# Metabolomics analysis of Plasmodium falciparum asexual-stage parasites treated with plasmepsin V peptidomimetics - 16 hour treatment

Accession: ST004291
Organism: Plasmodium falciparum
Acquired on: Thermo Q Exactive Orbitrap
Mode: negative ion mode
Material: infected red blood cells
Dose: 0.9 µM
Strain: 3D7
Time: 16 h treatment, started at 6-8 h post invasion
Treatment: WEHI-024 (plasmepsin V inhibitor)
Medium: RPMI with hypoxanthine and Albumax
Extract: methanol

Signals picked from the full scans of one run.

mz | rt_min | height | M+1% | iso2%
200.054 | 12.08 | 1.3e5 | - | -
539.929 | 12.08 | 8.6e4 | - | -
143.916 | 12.10 | 7.2e4 | - | -
129.019 | 12.11 | 9.1e4 | - | -
255.133 | 12.11 | 8.9e4 | - | -
417.976 | 12.11 | 7.5e4 | - | -
579.921 | 12.11 | 5.7e4 | - | -
398.131 | 12.13 | 6.1e4 | - | -
205.083 | 12.16 | 6.1e4 | - | -
165.041 | 12.18 | 1.8e5 | - | -
245.114 | 12.18 | 1.3e5 | - | -
87.009 | 12.20 | 2.9e5 | - | -
253.117 | 12.20 | 8.2e4 | - | -
115.004 | 12.20 | 6.9e4 | - | -
224.056 | 12.21 | 1.5e5 | 14 | -
209.067 | 12.21 | 6.3e4 | - | -
178.044 | 12.23 | 2.7e5 | 20 | -
377.983 | 12.28 | 1.3e5 | - | -
199.023 | 12.28 | 1.2e5 | - | -
198.039 | 12.28 | 1.0e5 | - | -
643.879 | 12.29 | 8.6e4 | - | -
139.040 | 12.29 | 6.2e4 | - | -
431.949 | 12.31 | 2.7e5 | 8 | -
577.905 | 12.31 | 1.0e5 | 10 | -
629.378 | 12.31 | 8.6e4 | 40 | -
222.039 | 12.31 | 6.0e4 | - | -
409.968 | 12.31 | 6.0e4 | - | -
465.924 | 12.31 | 6.0e4 | - | -
365.977 | 12.32 | 2.1e5 | 10 | -
154.049 | 12.32 | 1.2e5 | - | -
251.102 | 12.34 | 2.6e5 | - | -
537.913 | 12.34 | 1.9e5 | - | -
260.013 | 12.34 | 6.7e4 | - | -
325.985 | 12.36 | 2.5e5 | 10 | -
471.941 | 12.36 | 1.7e5 | - | -
425.932 | 12.37 | 8.2e4 | - | -
566.393 | 12.37 | 7.6e4 | - | -
359.960 | 12.37 | 7.1e4 | - | -
128.035 | 12.37 | 6.3e4 | - | -
115.059 | 12.39 | 7.9e4 | - | -
570.267 | 12.39 | 5.9e4 | 31 | -
531.897 | 12.41 | 5.4e4 | - | -
290.029 | 12.45 | 1.1e5 | - | -
111.020 | 12.49 | 1.2e5 | - | -
260.114 | 12.49 | 1.1e5 | - | -
350.870 | 12.49 | 6.3e4 | - | -
250.037 | 12.50 | 1.4e5 | - | -
394.851 | 12.50 | 1.2e5 | - | -
310.878 | 12.50 | 9.7e4 | - | -
434.844 | 12.50 | 8.3e4 | - | -
344.878 | 12.50 | 6.8e4 | - | -
272.018 | 12.50 | 5.7e4 | - | -
356.001 | 12.50 | 5.3e4 | - | -
312.011 | 12.52 | 1.7e5 | - | -
262.907 | 12.52 | 1.4e5 | - | -
416.842 | 12.52 | 8.3e4 | - | -
306.897 | 12.52 | 7.5e4 | - | -
328.879 | 12.54 | 1.9e5 | - | -
206.047 | 12.54 | 1.6e5 | - | -
288.056 | 12.55 | 1.5e5 | - | -
288.885 | 12.57 | 6.5e4 | - | -
238.913 | 12.57 | 5.5e4 | - | -
90.971 | 12.58 | 1.2e5 | - | -
352.946 | 12.60 | 6.1e4 | - | -
453.335 | 12.62 | 1.8e5 | - | -
246.981 | 12.62 | 1.7e5 | - | -
312.953 | 12.62 | 1.0e5 | - | -
519.941 | 12.62 | 8.0e4 | - | -
275.068 | 12.62 | 6.9e4 | - | -
212.057 | 12.62 | 5.3e4 | - | -
342.075 | 12.63 | 1.4e5 | 15 | -
572.081 | 12.63 | 9.6e4 | 18 | -
141.017 | 12.63 | 8.1e4 | - | -
587.367 | 12.63 | 6.9e4 | 42 | -
223.102 | 12.63 | 6.8e4 | - | -
364.057 | 12.63 | 6.7e4 | - | -
245.043 | 12.65 | 1.6e5 | 5 | -
224.999 | 12.68 | 1.3e5 | - | -
453.970 | 12.68 | 1.2e5 | 14 | -
220.119 | 12.68 | 5.7e4 | - | -
101.024 | 12.70 | 2.8e5 | 4 | -
151.061 | 12.70 | 1.1e5 | - | -
185.007 | 12.70 | 8.6e4 | - | -
472.089 | 12.73 | 8.5e4 | 21 | -
326.063 | 12.73 | 7.7e4 | - | -
199.001 | 12.73 | 6.4e4 | - | -
341.172 | 12.75 | 1.1e5 | 19 | -
363.154 | 12.75 | 1.1e5 | - | -
96.970 | 12.76 | 6.9e4 | - | -
527.035 | 12.76 | 5.2e4 | 17 | -
383.123 | 12.78 | 3.3e5 | 22 | -
405.105 | 12.78 | 2.6e5 | 27 | -
149.046 | 12.78 | 1.3e5 | - | -
391.154 | 12.78 | 1.2e5 | - | -
301.996 | 12.78 | 1.0e5 | - | -
533.050 | 12.78 | 8.7e4 | - | -
236.024 | 12.78 | 8.3e4 | - | -
632.403 | 12.80 | 1.5e5 | 34 | -
161.046 | 12.80 | 1.4e5 | - | -
569.265 | 12.80 | 1.3e5 | - | -
858.573 | 12.80 | 5.6e4 | 66 | -
382.112 | 12.80 | 5.5e4 | - | -
119.050 | 12.80 | 5.5e4 | - | -
678.502 | 12.81 | 3.5e5 | 25 | -
348.006 | 12.83 | 2.8e5 | 14 | -
631.394 | 12.83 | 1.5e5 | - | -
413.137 | 12.83 | 9.2e4 | - | -
294.179 | 12.83 | 6.4e4 | - | -
391.995 | 12.83 | 5.5e4 | - | -
201.038 | 12.84 | 2.1e5 | - | -
413.977 | 12.84 | 2.0e5 | - | -
427.086 | 12.84 | 1.8e5 | 21 | -
341.988 | 12.84 | 9.7e4 | - | -
467.079 | 12.84 | 8.6e4 | 29 | -
407.961 | 12.84 | 7.1e4 | - | -
511.068 | 12.84 | 5.3e4 | - | -
258.015 | 12.86 | 9.9e4 | 16 | -
243.045 | 12.86 | 7.7e4 | - | -
363.980 | 12.86 | 7.0e4 | - | -
431.154 | 12.88 | 6.5e4 | - | -
218.023 | 12.89 | 1.0e5 | 9 | -
429.951 | 12.89 | 7.3e4 | - | -
241.031 | 12.89 | 7.1e4 | - | -
447.953 | 12.89 | 5.7e4 | - | -
323.987 | 12.91 | 1.2e5 | 14 | -
211.001 | 12.94 | 3.1e5 | 6 | -
87.009 | 12.96 | 7.8e4 | - | -
236.078 | 13.01 | 1.1e5 | 12 | -
350.870 | 13.02 | 1.2e5 | - | -
416.842 | 13.02 | 8.8e4 | - | -
178.044 | 13.02 | 7.6e4 | - | -
222.915 | 13.04 | 3.0e5 | - | -
394.851 | 13.04 | 7.3e4 | - | -
307.002 | 13.06 | 5.6e4 | - | -
312.070 | 13.09 | 2.4e5 | - | -
288.120 | 13.09 | 1.2e5 | 14 | -
418.035 | 13.09 | 6.9e4 | - | -
325.116 | 13.09 | 6.2e4 | - | -
334.052 | 13.11 | 9.5e4 | - | -
227.079 | 13.12 | 9.6e4 | - | -
281.088 | 13.14 | 8.2e4 | - | -
382.136 | 13.14 | 8.1e4 | 20 | -
328.044 | 13.16 | 5.3e4 | - | -
352.082 | 13.17 | 5.9e4 | - | -
310.878 | 13.19 | 2.1e5 | - | -
410.825 | 13.19 | 8.1e4 | - | -
288.897 | 13.21 | 5.6e4 | - | -
244.906 | 13.22 | 3.3e5 | - | -
90.971 | 13.22 | 1.4e5 | - | -
344.853 | 13.22 | 9.1e4 | - | -
94.981 | 13.24 | 2.9e5 | - | -
366.844 | 13.24 | 7.8e4 | - | -
432.816 | 13.24 | 5.9e4 | - | -
278.881 | 13.27 | 5.6e4 | - | -
89.024 | 13.29 | 7.0e4 | - | -
351.060 | 13.29 | 5.3e4 | 30 | -
138.942 | 13.30 | 3.1e5 | - | -
156.952 | 13.30 | 1.0e5 | - | -
266.011 | 13.30 | 7.4e4 | - | -
360.827 | 13.30 | 6.0e4 | - | -
260.880 | 13.32 | 2.1e5 | - | -
175.073 | 13.32 | 1.8e5 | 12 | -
238.889 | 13.32 | 1.7e5 | - | -
326.852 | 13.32 | 1.5e5 | - | -
228.099 | 13.32 | 1.4e5 | - | -
139.040 | 13.32 | 1.0e5 | - | -
426.800 | 13.32 | 5.9e4 | - | -
275.075 | 13.34 | 6.5e4 | - | -
304.870 | 13.34 | 5.9e4 | - | -
244.167 | 13.34 | 5.9e4 | - | -
253.093 | 13.37 | 2.8e5 | - | -
172.917 | 13.37 | 1.6e5 | - | -
200.942 | 13.39 | 1.6e5 | - | -
182.931 | 13.39 | 1.5e5 | - | -
143.035 | 13.39 | 1.4e5 | 11 | -
245.078 | 13.39 | 1.1e5 | 11 | -
342.826 | 13.39 | 7.4e4 | - | -
222.885 | 13.39 | 6.1e4 | - | -
390.020 | 13.39 | 5.3e4 | - | -
368.038 | 13.40 | 2.1e5 | 11 | -
96.969 | 13.40 | 8.2e4 | - | -
405.994 | 13.40 | 7.0e4 | - | -
254.863 | 13.42 | 6.3e4 | - | -
617.358 | 13.42 | 5.4e4 | 48 | -
384.012 | 13.44 | 1.8e5 | - | -
134.048 | 13.44 | 7.8e4 | - | -
276.854 | 13.45 | 6.8e4 | - | -
260.071 | 13.45 | 6.1e4 | - | -
762.035 | 13.47 | 5.7e4 | - | -
320.843 | 13.47 | 5.2e4 | - | -
724.081 | 13.48 | 9.1e4 | 33 | -
459.257 | 13.48 | 5.5e4 | - | -
166.023 | 13.50 | 1.8e5 | - | -
248.033 | 13.50 | 1.8e5 | - | -
125.900 | 13.50 | 1.4e5 | - | -
840.011 | 13.50 | 7.6e4 | 38 | -
778.008 | 13.50 | 7.0e4 | 46 | -
740.052 | 13.52 | 2.6e5 | 33 | 18
562.036 | 13.52 | 2.0e5 | 16 | -
722.040 | 13.52 | 9.5e4 | - | -
121.030 | 13.53 | 3.2e5 | - | -
215.033 | 13.55 | 6.8e4 | - | -
756.026 | 13.56 | 2.4e5 | 31 | 28
236.861 | 13.56 | 1.3e5 | - | -
198.905 | 13.56 | 1.1e5 | - | -
154.916 | 13.56 | 1.1e5 | - | -
993.659 | 13.56 | 5.3e4 | 60 | -
1012.639 | 13.58 | 6.5e4 | - | -
793.984 | 13.60 | 6.8e4 | - | -
844.185 | 13.61 | 2.1e5 | 31 | -
347.120 | 13.61 | 1.1e5 | - | -
882.140 | 13.61 | 1.0e5 | 39 | -
195.027 | 13.61 | 5.2e4 | - | -
211.001 | 13.63 | 1.9e5 | - | -
259.020 | 13.63 | 1.1e5 | - | -
195.066 | 13.63 | 8.4e4 | - | -
181.098 | 13.63 | 6.4e4 | - | -
212.874 | 13.63 | 6.3e4 | - | -
195.081 | 13.63 | 5.8e4 | - | -
203.054 | 13.64 | 2.4e5 | - | -
738.032 | 13.64 | 1.2e5 | 29 | -
274.995 | 13.64 | 9.9e4 | - | -
722.055 | 13.64 | 5.3e4 | - | -
195.070 | 13.66 | 1.1e5 | - | -
720.062 | 13.66 | 1.0e5 | - | -
181.045 | 13.66 | 6.2e4 | - | -
918.114 | 13.66 | 5.5e4 | - | -
195.021 | 13.66 | 5.3e4 | - | -
224.056 | 13.67 | 2.4e5 | 12 | -
736.036 | 13.67 | 2.1e5 | - | -
197.055 | 13.67 | 2.0e5 | - | -
276.986 | 13.67 | 1.1e5 | - | -
363.151 | 13.67 | 1.0e5 | - | -
576.031 | 13.67 | 9.7e4 | - | -
378.133 | 13.67 | 8.2e4 | - | -
294.958 | 13.67 | 6.5e4 | - | -
241.027 | 13.67 | 5.9e4 | - | -
318.984 | 13.67 | 5.8e4 | - | -
278.984 | 13.67 | 5.6e4 | - | -
292.961 | 13.69 | 1.5e5 | - | -
233.007 | 13.69 | 5.8e4 | - | -
263.018 | 13.69 | 5.3e4 | - | -
239.031 | 13.71 | 1.6e5 | - | -
257.001 | 13.71 | 1.3e5 | - | -
312.963 | 13.71 | 6.8e4 | - | -
163.061 | 13.72 | 1.4e5 | - | -
371.137 | 13.72 | 6.7e4 | - | -
268.984 | 13.74 | 1.0e5 | - | -
217.083 | 13.74 | 9.8e4 | - | -
328.937 | 13.75 | 9.6e4 | - | -
402.869 | 13.75 | 6.4e4 | - | -
181.093 | 13.75 | 5.9e4 | - | -
160.842 | 13.77 | 3.5e5 | - | -
162.839 | 13.77 | 3.1e5 | - | -
350.937 | 13.77 | 9.0e4 | - | -
330.935 | 13.77 | 7.1e4 | - | -
404.867 | 13.77 | 6.0e4 | - | -
217.066 | 13.79 | 2.8e5 | - | -
348.940 | 13.79 | 9.5e4 | - | -
298.755 | 13.79 | 5.9e4 | - | -
294.975 | 13.79 | 5.7e4 | - | -
364.914 | 13.80 | 2.1e5 | - | -
292.978 | 13.80 | 1.8e5 | - | -
399.128 | 13.80 | 1.8e5 | - | -
305.045 | 13.80 | 1.7e5 | 15 | -
219.074 | 13.80 | 7.4e4 | - | -
487.233 | 13.80 | 6.8e4 | - | -
401.125 | 13.80 | 6.7e4 | - | -
548.988 | 13.80 | 6.5e4 | - | -
366.912 | 13.82 | 2.5e5 | - | -
440.844 | 13.82 | 1.9e5 | - | -
189.088 | 13.82 | 1.8e5 | - | -
438.846 | 13.82 | 9.8e4 | - | -
166.861 | 13.82 | 9.0e4 | - | -
424.869 | 13.82 | 8.6e4 | - | -
242.080 | 13.82 | 7.1e4 | - | -
516.772 | 13.82 | 5.7e4 | - | -
318.096 | 13.83 | 3.2e5 | - | -
290.981 | 13.83 | 2.9e5 | - | -
94.925 | 13.83 | 1.8e5 | - | -
442.841 | 13.83 | 1.1e5 | - | -
472.108 | 13.83 | 9.6e4 | - | -
368.909 | 13.83 | 9.4e4 | - | -
300.750 | 13.83 | 8.2e4 | - | -
514.775 | 13.83 | 5.9e4 | - | -
136.892 | 13.85 | 3.0e5 | - | -
164.836 | 13.85 | 2.9e5 | - | -
231.099 | 13.85 | 9.7e4 | - | -
96.960 | 13.85 | 9.1e4 | - | -
219.087 | 13.85 | 6.3e4 | - | -
618.972 | 13.85 | 5.6e4 | - | -
412.031 | 13.86 | 1.4e5 | - | -
292.072 | 13.86 | 1.4e5 | - | -
533.106 | 13.86 | 1.1e5 | - | -
171.006 | 13.86 | 1.1e5 | - | -
294.070 | 13.86 | 7.2e4 | - | -
374.214 | 13.86 | 6.2e4 | - | -
209.067 | 13.88 | 1.8e5 | - | -
314.727 | 13.88 | 1.4e5 | - | -
430.043 | 13.88 | 1.2e5 | - | -
488.236 | 13.88 | 8.2e4 | - | -
464.589 | 13.88 | 7.9e4 | - | -
468.583 | 13.88 | 7.7e4 | - | -
388.661 | 13.88 | 7.6e4 | - | -
94.925 | 13.90 | 2.7e5 | - | -
217.009 | 13.90 | 2.0e5 | - | -
96.963 | 13.90 | 1.3e5 | - | -
242.790 | 13.90 | 1.3e5 | - | -
320.718 | 13.90 | 9.0e4 | - | -
96.979 | 13.90 | 7.3e4 | - | -
244.787 | 13.90 | 7.0e4 | - | -
448.616 | 13.90 | 6.1e4 | - | -
196.064 | 13.90 | 5.5e4 | - | -
246.057 | 13.91 | 3.2e5 | - | -
392.653 | 13.91 | 1.0e5 | - | -
126.904 | 13.91 | 8.9e4 | - | -
96.958 | 13.91 | 8.8e4 | - | -
394.650 | 13.91 | 7.0e4 | - | -
285.046 | 13.91 | 6.5e4 | - | -
538.521 | 13.91 | 5.2e4 | - | -
92.928 | 13.93 | 3.3e5 | - | -
316.723 | 13.93 | 2.6e5 | - | -
330.077 | 13.93 | 2.4e5 | - | -
318.720 | 13.93 | 2.3e5 | - | -
228.099 | 13.93 | 1.5e5 | - | -
390.656 | 13.93 | 1.5e5 | - | -
466.585 | 13.93 | 9.9e4 | - | -
245.043 | 13.93 | 6.7e4 | - | -
542.515 | 13.93 | 6.4e4 | - | -
482.559 | 13.94 | 1.4e5 | - | -
168.858 | 13.94 | 9.4e4 | - | -
108.937 | 13.94 | 8.9e4 | - | -
556.493 | 13.94 | 8.4e4 | - | -
560.487 | 13.94 | 7.6e4 | - | -
540.519 | 13.94 | 6.5e4 | - | -
420.110 | 13.94 | 5.5e4 | - | -
630.426 | 13.94 | 5.3e4 | - | -
260.761 | 13.96 | 2.9e5 | - | -
330.700 | 13.96 | 2.9e5 | - | -
336.692 | 13.96 | 2.2e5 | - | -
406.630 | 13.96 | 2.1e5 | - | -
208.935 | 13.96 | 1.9e5 | - | -
480.562 | 13.96 | 1.5e5 | - | -
347.075 | 13.96 | 1.4e5 | - | -
262.759 | 13.96 | 1.2e5 | - | -
96.977 | 13.96 | 1.1e5 | - | -
484.557 | 13.96 | 1.1e5 | - | -
404.632 | 13.96 | 9.2e4 | - | -
240.794 | 13.96 | 7.8e4 | - | -
348.987 | 13.96 | 7.5e4 | - | -
410.124 | 13.96 | 7.4e4 | - | -
632.423 | 13.96 | 6.1e4 | - | -
349.072 | 13.96 | 5.7e4 | - | -
690.383 | 13.96 | 5.3e4 | - | -
168.025 | 13.98 | 2.1e5 | - | -
418.112 | 13.98 | 1.9e5 | - | -
558.490 | 13.98 | 8.9e4 | - | -
210.932 | 13.98 | 8.9e4 | - | -
486.554 | 13.98 | 5.9e4 | - | -
182.834 | 13.99 | 3.5e5 | - | -
408.627 | 13.99 | 1.8e5 | - | -
175.061 | 13.99 | 9.5e4 | - | -
256.236 | 13.99 | 8.3e4 | - | -
100.971 | 13.99 | 6.8e4 | - | -
208.858 | 13.99 | 5.4e4 | - | -
256.767 | 14.01 | 3.1e5 | - | -
410.624 | 14.01 | 1.2e5 | - | -
554.495 | 14.01 | 6.1e4 | - | -
329.153 | 14.02 | 1.5e5 | - | -
401.991 | 14.02 | 8.7e4 | - | -
193.035 | 14.02 | 6.2e4 | - | -
239.077 | 14.04 | 2.2e5 | - | -
186.829 | 14.04 | 1.8e5 | - | -
145.051 | 14.04 | 9.4e4 | - | -
331.150 | 14.04 | 7.9e4 | - | -
237.125 | 14.04 | 7.4e4 | - | -
128.901 | 14.04 | 6.4e4 | - | -
715.694 | 14.04 | 6.2e4 | - | -
215.068 | 14.05 | 2.4e5 | - | -
214.991 | 14.05 | 1.5e5 | - | -
218.067 | 14.05 | 1.4e5 | - | -
248.054 | 14.05 | 1.1e5 | - | -
96.981 | 14.05 | 1.1e5 | - | -
249.109 | 14.05 | 9.4e4 | - | -
169.834 | 14.07 | 3.2e5 | - | -
134.865 | 14.07 | 3.2e5 | - | -
112.896 | 14.07 | 3.0e5 | - | -
364.895 | 14.07 | 1.7e5 | - | -
641.761 | 14.07 | 1.1e5 | - | -
290.963 | 14.07 | 1.0e5 | - | -
371.219 | 14.07 | 1.0e5 | - | -
288.966 | 14.08 | 1.3e5 | - | -
113.952 | 14.08 | 9.1e4 | - | -
313.904 | 14.08 | 8.7e4 | - | -
167.837 | 14.10 | 2.4e5 | - | -
171.831 | 14.10 | 1.8e5 | - | -
565.831 | 14.10 | 1.4e5 | - | -
315.902 | 14.10 | 1.1e5 | - | -
569.826 | 14.10 | 9.4e4 | - | -
389.834 | 14.10 | 9.1e4 | - | -
